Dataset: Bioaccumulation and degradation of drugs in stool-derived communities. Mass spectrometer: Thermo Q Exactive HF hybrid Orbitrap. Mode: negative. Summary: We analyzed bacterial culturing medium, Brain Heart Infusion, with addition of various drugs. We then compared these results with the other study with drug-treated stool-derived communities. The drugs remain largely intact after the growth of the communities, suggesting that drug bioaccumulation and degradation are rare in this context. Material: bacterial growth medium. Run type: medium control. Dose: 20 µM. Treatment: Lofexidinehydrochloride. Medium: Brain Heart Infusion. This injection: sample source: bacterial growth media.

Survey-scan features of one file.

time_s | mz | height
178 | 376.101 | 3.7e5
178 | 317.110 | 3.7e5
178 | 362.121 | 3.5e5
178 | 340.163 | 3.4e5
178 | 387.152 | 3.4e5
178 | 367.136 | 3.3e5
178 | 402.236 | 3.0e5
178 | 351.141 | 2.9e5
178 | 370.210 | 2.6e5
178 | 165.040 | 2.5e5
178 | 276.084 | 2.5e5
178 | 455.263 | 2.4e5
178 | 459.258 | 2.1e5
178 | 132.923 | 2.1e5
178 | 108.056 | 2.0e5
178 | 416.216 | 1.8e5
178 | 473.273 | 1.7e5
178 | 135.029 | 1.7e5
178 | 313.188 | 1.6e5
178 | 296.136 | 1.5e5
178 | 204.051 | 1.4e5
178 | 368.158 | 1.3e5
178 | 211.083 | 1.4e6
178 | 215.067 | 1.2e6
178 | 243.062 | 1.2e6
178 | 388.148 | 1.0e6
178 | 287.173 | 9.8e5
178 | 145.065 | 9.1e5
178 | 171.041 | 8.7e5
178 | 325.162 | 8.0e5
178 | 290.099 | 7.2e5
178 | 162.040 | 7.0e5
178 | 190.072 | 6.4e5
178 | 337.125 | 6.2e5
178 | 406.220 | 6.1e5
178 | 153.148 | 5.2e5
178 | 189.051 | 4.9e5
178 | 460.242 | 4.5e5
178 | 331.126 | 4.2e5
178 | 516.280 | 4.0e5
178 | 361.137 | 3.8e5
178 | 305.018 | 3.1e5
178 | 391.148 | 3.0e5
178 | 420.236 | 2.9e5
178 | 430.231 | 2.8e5
178 | 388.220 | 2.6e5
178 | 145.105 | 2.5e5
178 | 326.147 | 2.5e5
178 | 367.174 | 2.2e5
178 | 444.174 | 2.1e5
178 | 378.152 | 2.0e5
178 | 408.199 | 2.0e5
178 | 349.137 | 1.8e5
178 | 217.083 | 1.8e5
178 | 474.257 | 1.8e5
178 | 429.247 | 1.7e5
178 | 428.227 | 1.6e5
178 | 425.179 | 1.5e5
178 | 432.173 | 1.5e5
179 | 116.928 | 9.2e5
179 | 460.224 | 5.8e5
179 | 359.194 | 4.9e5
179 | 320.110 | 4.8e5
179 | 245.089 | 4.5e5
179 | 492.294 | 3.9e5
179 | 365.120 | 3.0e5
179 | 382.174 | 3.0e5
179 | 317.183 | 3.0e5
179 | 395.131 | 2.6e5
179 | 318.094 | 2.4e5
179 | 357.104 | 2.3e5
179 | 479.200 | 1.7e5
179 | 419.142 | 1.5e5
179 | 244.141 | 1.6e6
179 | 283.105 | 1.5e6
179 | 491.163 | 1.2e6
179 | 348.105 | 7.8e5
179 | 497.102 | 4.9e5
179 | 462.185 | 3.5e5
179 | 316.115 | 2.9e5
179 | 314.055 | 2.0e5
179 | 814.795 | 1.7e5
179 | 418.159 | 1.6e5
179 | 314.112 | 1.5e5
179 | 377.132 | 1.3e5
179 | 282.121 | 1.1e6
179 | 294.083 | 1.1e6
179 | 229.046 | 3.9e5
179 | 519.158 | 3.8e5
179 | 532.238 | 3.1e5
179 | 312.131 | 1.9e5
179 | 306.094 | 1.9e5
179 | 171.006 | 1.5e5
180 | 245.125 | 1.0e6
180 | 274.152 | 8.1e5
180 | 217.119 | 3.7e5
180 | 242.078 | 2.7e5
180 | 490.179 | 1.9e5
180 | 681.178 | 1.9e5
180 | 540.172 | 1.7e5
180 | 190.969 | 6.6e5
180 | 201.051 | 5.8e5
180 | 345.178 | 5.0e5
180 | 317.147 | 4.6e5
180 | 224.067 | 3.5e5
180 | 304.526 | 2.6e5
180 | 660.809 | 2.4e5
180 | 336.042 | 2.0e5
180 | 414.284 | 1.7e5
180 | 538.706 | 1.3e5
181 | 230.126 | 6.7e5
181 | 404.142 | 3.4e5
181 | 374.132 | 3.2e5
181 | 361.045 | 2.4e5
181 | 704.239 | 1.9e5
181 | 610.060 | 1.5e5
181 | 224.023 | 1.4e5
181 | 453.076 | 1.3e5
181 | 191.036 | 1.3e5
181 | 302.147 | 7.7e5
181 | 269.089 | 7.5e5
181 | 335.157 | 7.2e5
181 | 268.105 | 4.2e5
181 | 246.073 | 3.7e5
181 | 521.739 | 3.4e5
181 | 191.009 | 3.2e5
181 | 303.167 | 2.7e5
181 | 652.344 | 2.6e5
181 | 161.093 | 2.4e5
181 | 359.169 | 2.0e5
181 | 487.211 | 2.0e5
181 | 386.277 | 1.7e5
181 | 228.063 | 1.5e5
181 | 473.092 | 1.3e5
182 | 301.163 | 7.1e5
182 | 260.137 | 5.8e5
182 | 273.157 | 5.1e5
182 | 324.529 | 4.8e5
182 | 203.103 | 3.8e5
182 | 513.124 | 2.0e5
182 | 616.295 | 1.7e5
182 | 569.684 | 1.7e5
182 | 448.169 | 1.7e5
182 | 620.217 | 1.7e5
182 | 477.148 | 1.5e5
182 | 650.066 | 1.4e5
182 | 395.241 | 4.0e5
182 | 589.280 | 3.0e5
182 | 259.141 | 8.6e5
182 | 402.200 | 8.5e5
182 | 333.059 | 8.0e5
182 | 288.132 | 4.0e5
182 | 184.001 | 2.7e5
182 | 287.147 | 2.1e5
182 | 333.178 | 1.7e5
182 | 405.127 | 1.4e5
183 | 133.013 | 8.7e5
183 | 621.201 | 5.9e5
183 | 515.320 | 4.4e5
183 | 361.173 | 3.4e5
183 | 360.189 | 2.3e5
183 | 352.107 | 1.3e5
183 | 304.034 | 1.3e5
183 | 307.151 | 1.4e6
183 | 549.180 | 5.6e5
183 | 578.689 | 5.2e5
183 | 389.168 | 3.2e5
183 | 388.184 | 2.8e5
183 | 606.075 | 2.2e5
183 | 564.180 | 2.2e5
183 | 492.159 | 1.9e5
184 | 347.157 | 5.6e5
184 | 324.037 | 3.2e5
184 | 375.152 | 2.0e5
184 | 338.067 | 1.8e5
184 | 458.078 | 1.4e5
184 | 113.936 | 7.2e5
184 | 344.040 | 2.9e5
184 | 195.859 | 1.9e5
184 | 79.956 | 1.8e5
185 | 196.923 | 1.0e6
185 | 158.978 | 9.1e5
185 | 210.904 | 7.7e5
185 | 97.959 | 3.8e5
185 | 288.987 | 3.5e5
185 | 195.926 | 2.0e5
185 | 164.934 | 1.5e5
185 | 282.157 | 5.7e5
185 | 191.023 | 5.7e5
185 | 356.990 | 2.9e5
185 | 216.909 | 2.7e5
185 | 196.885 | 2.5e5
186 | 116.071 | 1.2e6
186 | 259.023 | 5.1e5
186 | 421.076 | 4.3e5
186 | 350.103 | 6.1e5
186 | 273.193 | 3.9e5
186 | 301.199 | 3.0e5
186 | 618.672 | 2.6e5
186 | 458.030 | 1.7e5
